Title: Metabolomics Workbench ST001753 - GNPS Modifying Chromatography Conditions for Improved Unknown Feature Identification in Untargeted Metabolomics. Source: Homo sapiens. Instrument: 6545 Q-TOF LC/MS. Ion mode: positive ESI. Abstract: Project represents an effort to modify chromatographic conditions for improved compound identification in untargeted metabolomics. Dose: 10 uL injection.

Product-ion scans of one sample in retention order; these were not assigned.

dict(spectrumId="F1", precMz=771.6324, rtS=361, data=[(71.085, 4.0), (99.045, 7.8), (184.073, 100.0), (487.301, 5.0), (630.552, 11.0), (631.555, 5.7), (729.470, 5.5), (754.537, 17.3), (771.630, 40.9)])

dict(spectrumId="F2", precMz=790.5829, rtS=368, data=[(89.059, 5.4), (104.105, 6.0), (164.009, 4.9), (179.977, 6.4), (184.072, 100.0), (185.073, 10.9), (186.078, 6.8), (649.517, 11.4), (650.526, 6.0), (772.549, 12.6)])

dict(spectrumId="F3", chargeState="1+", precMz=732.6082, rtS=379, data=[(184.073, 100.0), (185.077, 15.1), (732.609, 26.9)])

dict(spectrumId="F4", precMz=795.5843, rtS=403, data=[(146.979, 7.7), (166.060, 4.9), (184.073, 100.0), (199.149, 9.5), (320.990, 4.3), (341.301, 4.7), (464.298, 4.8), (557.239, 4.3), (652.534, 11.7), (654.551, 85.6), (655.560, 43.4), (736.495, 6.4), (736.552, 5.8), (777.530, 7.1)])

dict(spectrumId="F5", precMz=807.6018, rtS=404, data=[(86.096, 9.0), (184.073, 100.0), (185.075, 6.8)])

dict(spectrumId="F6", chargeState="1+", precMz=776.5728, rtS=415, data=[(135.114, 16.7), (167.064, 7.5), (184.073, 100.0), (185.077, 13.2), (281.052, 10.1), (385.281, 19.3), (386.271, 8.7), (390.277, 9.4), (418.306, 10.5), (591.362, 7.8), (635.537, 11.2), (717.278, 8.9), (758.571, 8.1), (776.580, 61.2)])

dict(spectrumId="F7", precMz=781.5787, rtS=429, data=[(184.073, 100.0), (185.078, 4.9)])

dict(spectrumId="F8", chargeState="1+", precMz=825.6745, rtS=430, data=[(86.094, 9.1), (119.083, 8.2), (124.998, 5.1), (184.072, 100.0), (185.075, 27.5), (542.310, 5.9), (543.313, 11.5), (765.456, 4.0), (765.584, 7.8), (766.565, 8.5), (767.485, 8.8), (807.584, 5.4), (808.572, 12.2)])

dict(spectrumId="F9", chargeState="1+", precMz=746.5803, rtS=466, data=[(184.073, 100.0), (185.079, 16.0), (187.145, 4.3), (364.263, 4.6), (604.535, 4.3), (605.551, 30.9), (606.550, 4.9)])

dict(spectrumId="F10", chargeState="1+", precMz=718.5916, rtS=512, data=[(184.073, 100.0), (185.077, 15.6), (718.592, 12.6)])

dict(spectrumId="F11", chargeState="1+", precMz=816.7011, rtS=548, data=[(184.073, 100.0), (185.076, 13.3), (186.078, 4.4), (758.567, 6.1), (816.698, 54.4)])

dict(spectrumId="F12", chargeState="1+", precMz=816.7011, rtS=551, data=[(184.073, 100.0), (185.076, 14.9), (758.566, 8.0), (816.701, 61.0)])

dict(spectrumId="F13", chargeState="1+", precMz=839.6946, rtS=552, data=[(86.099, 5.7), (145.101, 4.6), (184.072, 100.0), (776.562, 4.4), (782.567, 25.0), (821.668, 13.0), (839.694, 67.6)])

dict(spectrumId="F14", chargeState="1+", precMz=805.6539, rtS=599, data=[(59.060, 10.8), (184.072, 100.0), (185.079, 11.4), (186.073, 12.6), (748.563, 6.3)])

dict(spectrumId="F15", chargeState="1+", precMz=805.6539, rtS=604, data=[(59.059, 10.5), (184.074, 100.0), (185.074, 33.9), (186.076, 24.5), (187.075, 9.1), (255.149, 15.4), (262.050, 6.9), (286.077, 7.7), (746.837, 6.8), (762.647, 7.0)])

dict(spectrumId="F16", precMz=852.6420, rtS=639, data=[(162.953, 5.3), (163.959, 5.6), (534.287, 5.3), (710.479, 21.3), (767.549, 13.0), (768.543, 30.3), (769.402, 4.7), (769.557, 100.0), (792.561, 4.9), (793.570, 5.3), (794.567, 5.2), (852.636, 63.8)])

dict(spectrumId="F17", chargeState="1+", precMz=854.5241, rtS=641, data=[(686.939, 5.8), (711.490, 14.0), (741.500, 4.7), (741.533, 4.9), (742.520, 5.0), (768.549, 17.1), (769.560, 23.1), (770.563, 100.0), (771.556, 32.8), (795.592, 5.9)])

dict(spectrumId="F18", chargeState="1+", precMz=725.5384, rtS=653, data=[(104.106, 29.2), (146.984, 21.4), (184.072, 46.8), (260.762, 16.0), (280.812, 46.4), (499.221, 48.5), (543.494, 10.2), (557.042, 15.4), (558.304, 100.0), (577.276, 13.1), (666.421, 29.8), (666.482, 63.5), (667.429, 42.0), (689.210, 38.4)])

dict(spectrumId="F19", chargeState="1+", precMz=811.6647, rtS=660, data=[(86.092, 7.1), (124.999, 5.3), (184.074, 43.2), (559.314, 5.2), (560.312, 4.3), (578.190, 4.2), (591.586, 4.5), (668.444, 9.2), (727.514, 100.0), (728.516, 33.3), (752.534, 11.0), (811.662, 13.0)])

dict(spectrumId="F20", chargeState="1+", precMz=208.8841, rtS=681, data=[(40.961, 100.0), (120.083, 13.2), (124.924, 5.0), (150.065, 11.6), (173.984, 10.8)])

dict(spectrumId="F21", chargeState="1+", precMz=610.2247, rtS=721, data=[(86.098, 5.5), (104.107, 100.0), (105.110, 9.5), (112.896, 5.0), (475.222, 6.7), (534.296, 44.1), (535.303, 5.7), (536.297, 15.8), (551.246, 18.1)])

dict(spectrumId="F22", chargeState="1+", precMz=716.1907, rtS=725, data=[(87.103, 13.8), (104.106, 19.2), (112.893, 19.2), (177.113, 5.7), (334.694, 4.7), (482.562, 9.2), (558.297, 100.0), (558.769, 4.1), (559.255, 6.2), (562.332, 7.9), (564.331, 15.1), (569.075, 6.0), (584.299, 7.6), (632.234, 6.7)])

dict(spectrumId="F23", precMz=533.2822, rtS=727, data=[(86.097, 8.9), (104.107, 100.0), (475.222, 52.8)])

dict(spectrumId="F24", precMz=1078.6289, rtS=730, data=[(86.099, 7.6), (104.107, 37.5), (105.112, 7.9), (207.135, 5.2), (534.299, 13.5), (535.303, 12.4), (536.284, 7.1), (558.299, 29.5), (559.297, 16.1), (560.314, 24.5), (582.301, 11.9), (584.300, 11.6), (781.862, 5.1), (1078.626, 100.0)])

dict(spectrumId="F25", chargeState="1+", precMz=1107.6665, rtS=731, data=[(86.095, 14.3), (104.103, 8.3), (500.591, 18.5), (534.277, 4.3), (558.304, 2.3), (560.298, 4.2), (561.104, 3.4), (562.322, 26.6), (562.770, 2.3), (584.282, 8.5), (584.316, 31.4), (587.302, 2.8), (866.033, 12.3), (1107.662, 100.0)])

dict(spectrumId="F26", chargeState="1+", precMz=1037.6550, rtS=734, data=[(112.898, 13.7), (518.328, 11.0), (536.278, 5.9), (548.304, 3.0), (558.290, 25.4), (559.278, 2.2), (559.821, 1.5), (562.338, 10.1), (563.321, 2.9), (1020.638, 6.8), (1037.655, 100.0)])

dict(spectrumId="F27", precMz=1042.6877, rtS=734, data=[(184.075, 3.2), (502.326, 6.5), (520.342, 18.2), (521.345, 8.3), (522.360, 12.5), (523.201, 3.9), (524.368, 8.1), (546.351, 4.9), (547.344, 3.4), (548.314, 4.3), (548.344, 3.7), (558.294, 6.8), (562.329, 6.3), (1042.690, 100.0)])

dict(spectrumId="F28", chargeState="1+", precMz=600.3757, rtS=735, data=[(104.108, 94.9), (113.131, 12.0), (189.166, 17.7), (239.144, 4.6), (253.047, 13.9), (262.049, 4.2), (340.285, 7.7), (415.250, 30.8), (425.188, 7.6), (524.308, 5.7), (525.311, 8.0), (542.323, 100.0), (542.497, 6.5), (543.317, 28.0)])

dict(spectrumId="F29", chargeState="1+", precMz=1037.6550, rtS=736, data=[(104.107, 100.0), (534.295, 7.8), (542.316, 28.9), (559.291, 5.8), (1019.494, 15.5), (1037.652, 59.8)])

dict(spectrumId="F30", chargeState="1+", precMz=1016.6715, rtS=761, data=[(55.990, 33.9), (84.048, 13.5), (104.108, 29.5), (239.080, 13.1), (259.103, 15.9), (465.272, 13.8), (496.333, 33.4), (497.324, 10.9), (520.342, 13.0), (521.330, 9.7), (898.739, 15.9), (923.063, 19.5), (990.090, 7.4), (1016.667, 100.0)])

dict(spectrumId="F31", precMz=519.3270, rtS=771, data=[(104.107, 84.4), (105.110, 4.3), (184.073, 100.0), (502.327, 11.1), (519.326, 4.9)])

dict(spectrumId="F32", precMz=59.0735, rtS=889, data=[(42.034, 100.0), (43.042, 41.3), (44.049, 5.2), (56.049, 7.1)])

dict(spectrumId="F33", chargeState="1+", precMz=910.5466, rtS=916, data=[(102.975, 2.8), (226.951, 3.6), (283.019, 8.6), (283.346, 2.8), (283.966, 3.1), (284.023, 10.7), (311.993, 4.3), (649.505, 6.4), (650.512, 5.1), (651.505, 4.0), (749.349, 1.3), (875.616, 3.8), (887.445, 1.8), (910.550, 100.0)])

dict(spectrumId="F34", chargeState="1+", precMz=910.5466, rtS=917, data=[(107.086, 5.1), (226.946, 10.6), (283.021, 9.4), (284.023, 11.6), (285.020, 1.0), (286.985, 6.3), (291.131, 1.5), (467.242, 7.4), (567.880, 1.2), (628.532, 4.7), (649.510, 2.4), (650.516, 7.6), (668.526, 7.3), (910.548, 100.0)])

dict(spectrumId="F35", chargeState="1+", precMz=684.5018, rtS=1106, data=[(40.960, 9.2), (45.045, 7.2), (77.968, 14.5), (184.072, 22.9), (193.080, 14.7), (385.183, 10.7), (427.175, 11.5), (429.091, 21.8), (443.118, 13.1), (487.868, 12.9), (548.135, 11.8), (552.265, 7.5), (569.141, 9.5), (684.510, 100.0)])

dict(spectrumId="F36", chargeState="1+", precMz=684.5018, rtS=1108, data=[(59.050, 5.0), (184.094, 8.7), (213.183, 5.3), (286.036, 18.0), (290.247, 4.2), (329.299, 13.9), (330.168, 6.9), (341.018, 6.2), (341.166, 3.3), (429.080, 21.5), (430.083, 11.5), (617.343, 4.5), (649.891, 23.1), (684.508, 100.0)])

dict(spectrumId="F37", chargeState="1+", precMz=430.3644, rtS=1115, data=[(45.045, 100.0), (60.058, 10.4), (81.073, 9.4), (90.975, 6.5), (210.052, 39.5), (226.953, 6.6), (275.098, 5.4), (278.070, 5.9), (283.112, 6.3)])

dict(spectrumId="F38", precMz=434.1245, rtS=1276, data=[(72.089, 8.4), (160.034, 100.0), (203.939, 5.4), (297.081, 18.6), (367.078, 7.1), (434.128, 14.0)])

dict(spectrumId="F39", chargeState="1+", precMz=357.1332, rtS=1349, data=[(59.061, 100.0), (110.063, 45.3), (113.058, 54.4), (123.040, 31.0), (126.098, 67.4), (160.031, 70.8), (187.107, 27.0), (193.076, 12.8), (197.055, 29.7), (224.091, 15.8), (231.029, 39.9), (321.221, 13.0), (325.155, 25.1), (339.346, 19.2)])

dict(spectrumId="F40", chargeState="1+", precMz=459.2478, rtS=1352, data=[(45.045, 100.0), (73.064, 4.1), (119.086, 8.4), (120.087, 9.4), (126.063, 8.9), (127.074, 6.3), (147.065, 9.2), (155.105, 6.8), (181.105, 7.6), (199.108, 15.9), (207.119, 5.3), (217.119, 6.3), (397.199, 8.0), (441.799, 13.5)])

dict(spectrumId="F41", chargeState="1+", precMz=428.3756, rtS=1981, data=[(59.061, 100.0), (128.104, 16.9), (129.102, 10.4), (133.086, 68.4), (181.161, 5.7), (187.121, 29.3), (189.163, 4.7), (206.195, 22.1), (211.180, 57.3), (239.762, 4.0), (280.968, 34.6), (303.973, 29.0), (410.763, 11.4)])

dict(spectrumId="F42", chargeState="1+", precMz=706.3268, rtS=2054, data=[(45.045, 7.3), (156.181, 4.3), (221.018, 4.5), (258.105, 4.8), (363.997, 4.2), (365.105, 5.9), (368.162, 3.1), (376.379, 5.4), (465.163, 3.2), (568.031, 6.7), (574.166, 6.0), (615.080, 6.1), (624.191, 10.9), (706.330, 100.0)])

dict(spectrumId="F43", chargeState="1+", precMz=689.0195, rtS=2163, data=[(45.046, 100.0), (89.054, 39.0), (145.046, 30.1), (187.050, 48.1), (265.156, 25.1), (346.005, 34.2), (347.016, 82.5), (415.303, 62.5), (432.076, 18.6), (486.981, 33.1), (503.309, 33.1), (514.362, 27.2), (645.028, 72.5), (680.829, 70.0)])

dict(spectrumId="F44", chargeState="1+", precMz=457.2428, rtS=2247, data=[(59.059, 29.2), (101.059, 36.9), (166.086, 39.5), (184.072, 29.5), (192.173, 100.0), (295.160, 5.5), (345.982, 49.0), (389.973, 38.5), (390.019, 4.5), (415.272, 9.5), (440.796, 26.6), (457.247, 36.7)])

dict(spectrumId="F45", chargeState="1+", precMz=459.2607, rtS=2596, data=[(45.045, 100.0), (55.053, 8.7), (101.042, 7.0), (135.081, 4.5), (197.076, 4.4), (215.138, 5.0), (216.139, 5.0), (227.109, 8.3), (228.114, 16.4), (245.142, 7.3), (297.120, 4.4), (310.131, 9.1), (441.790, 6.7)])

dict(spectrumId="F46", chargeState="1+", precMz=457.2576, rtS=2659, data=[(44.021, 66.7), (45.045, 100.0), (59.060, 42.1), (137.058, 23.8), (142.026, 46.7), (235.123, 44.6), (317.056, 10.2), (324.976, 16.5), (399.176, 19.7), (439.658, 7.1), (439.805, 29.0), (440.132, 9.8), (440.271, 12.1), (441.001, 4.3)])

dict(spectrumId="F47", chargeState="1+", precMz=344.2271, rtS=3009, data=[(45.035, 58.2), (89.059, 100.0), (112.097, 5.9), (133.087, 18.6), (140.021, 5.9), (154.987, 5.5), (177.110, 7.0), (177.131, 4.3), (197.016, 7.8), (220.169, 16.1), (241.014, 7.3), (256.904, 4.2), (283.258, 4.8)])

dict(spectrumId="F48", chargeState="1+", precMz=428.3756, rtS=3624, data=[(45.046, 41.5), (59.061, 100.0), (110.107, 12.4), (129.102, 9.1), (136.064, 50.4), (309.162, 10.8), (309.272, 6.5), (339.348, 5.5), (360.205, 11.5), (413.226, 28.0)])

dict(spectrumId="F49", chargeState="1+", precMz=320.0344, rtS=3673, data=[(141.990, 14.4), (152.032, 9.3), (155.022, 14.4), (167.041, 4.5), (201.033, 4.2), (230.985, 9.5), (275.010, 33.2), (275.219, 12.3), (303.008, 29.9), (303.177, 32.7), (320.032, 100.0)])

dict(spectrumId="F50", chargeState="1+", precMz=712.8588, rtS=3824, data=[(369.363, 6.9), (474.818, 11.8), (540.889, 13.7), (541.827, 11.9), (560.158, 4.4), (565.306, 7.6), (569.392, 9.7), (582.903, 12.2), (647.888, 17.6), (669.842, 6.3), (674.849, 9.1), (689.937, 4.6), (698.217, 8.6), (712.858, 100.0)])

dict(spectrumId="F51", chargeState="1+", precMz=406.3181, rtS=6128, data=[(57.069, 100.0), (149.021, 46.2), (177.043, 29.8), (192.937, 28.9), (217.193, 54.4), (248.159, 48.1), (263.081, 17.0), (266.169, 4.4), (294.950, 29.3), (360.323, 27.3), (362.173, 34.7), (364.177, 56.4), (388.821, 7.6), (389.183, 24.8)])

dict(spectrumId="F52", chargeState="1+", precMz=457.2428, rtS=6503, data=[(45.045, 99.5), (111.042, 53.4), (119.087, 56.9), (123.042, 59.1), (131.081, 45.0), (181.077, 22.7), (213.202, 50.7), (217.197, 34.8), (219.133, 47.6), (225.050, 16.7), (256.252, 100.0), (277.216, 24.5), (395.976, 78.4), (438.122, 32.4)])

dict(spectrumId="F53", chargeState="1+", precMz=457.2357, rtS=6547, data=[(45.045, 100.0), (46.047, 38.5), (93.067, 94.8), (113.084, 70.0), (119.087, 58.6), (134.091, 84.3), (177.088, 96.4), (183.134, 52.4), (203.090, 67.3), (274.087, 37.5), (295.203, 46.5), (333.200, 35.5), (399.237, 48.9), (423.230, 83.1)])

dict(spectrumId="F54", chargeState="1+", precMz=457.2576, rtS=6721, data=[(45.045, 39.6), (59.060, 100.0), (59.091, 4.1), (64.976, 35.7), (90.062, 50.3), (192.183, 8.1), (209.810, 4.2), (228.231, 46.6), (327.198, 10.2), (378.285, 14.6), (384.865, 6.5), (437.261, 17.6), (439.281, 16.1)])

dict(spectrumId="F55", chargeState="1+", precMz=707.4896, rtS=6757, data=[(45.045, 100.0), (59.061, 17.5), (111.079, 8.7), (140.115, 15.0), (323.191, 7.2), (439.202, 9.7), (551.337, 6.2), (607.397, 6.3), (661.652, 7.3), (663.435, 5.1), (664.448, 8.7), (707.490, 55.3)])

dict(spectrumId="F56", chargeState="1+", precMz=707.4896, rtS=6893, data=[(45.045, 100.0), (46.049, 12.4), (157.121, 12.0), (607.400, 4.7), (622.018, 9.0), (622.350, 6.8), (663.439, 10.6), (707.483, 28.5)])

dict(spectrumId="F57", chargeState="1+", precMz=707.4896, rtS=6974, data=[(45.045, 100.0), (59.061, 6.5), (111.079, 5.2), (663.453, 13.6), (707.494, 13.0)])

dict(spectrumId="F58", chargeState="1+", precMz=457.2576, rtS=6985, data=[(45.043, 71.7), (59.060, 94.5), (59.087, 5.3), (97.099, 73.4), (267.080, 59.9), (283.089, 97.1), (283.155, 4.5), (283.270, 10.1), (309.170, 100.0), (315.182, 9.6), (339.176, 9.9), (372.174, 65.3), (395.280, 33.0), (457.255, 28.4)])

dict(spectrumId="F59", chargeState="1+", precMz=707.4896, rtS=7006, data=[(45.045, 100.0), (46.047, 11.8), (207.098, 6.8), (252.075, 6.5), (607.406, 7.3), (707.486, 25.0)])

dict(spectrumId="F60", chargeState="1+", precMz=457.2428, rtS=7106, data=[(40.961, 13.1), (45.045, 23.9), (59.061, 100.0), (184.207, 16.2), (313.162, 21.7), (377.252, 5.8), (397.159, 7.6), (421.403, 9.9)])

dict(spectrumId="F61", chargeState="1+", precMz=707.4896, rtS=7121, data=[(45.045, 100.0), (89.058, 9.0), (205.112, 9.7), (663.439, 8.9), (690.246, 4.3), (707.488, 13.7)])

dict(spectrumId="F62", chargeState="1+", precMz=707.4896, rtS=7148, data=[(45.045, 100.0), (179.100, 5.0), (334.145, 5.6), (423.118, 5.0), (551.331, 5.2), (607.397, 4.1), (663.451, 16.7), (707.494, 24.5)])

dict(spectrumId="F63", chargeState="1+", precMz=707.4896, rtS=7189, data=[(45.045, 100.0), (133.080, 6.6), (173.077, 4.1), (369.370, 6.3), (607.386, 13.6), (649.726, 4.4), (663.448, 8.5), (707.484, 25.7)])

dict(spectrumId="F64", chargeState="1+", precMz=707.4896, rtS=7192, data=[(45.045, 100.0), (59.061, 6.6), (488.664, 6.2), (592.096, 4.9), (663.448, 5.3), (691.451, 4.6), (707.490, 65.8)])
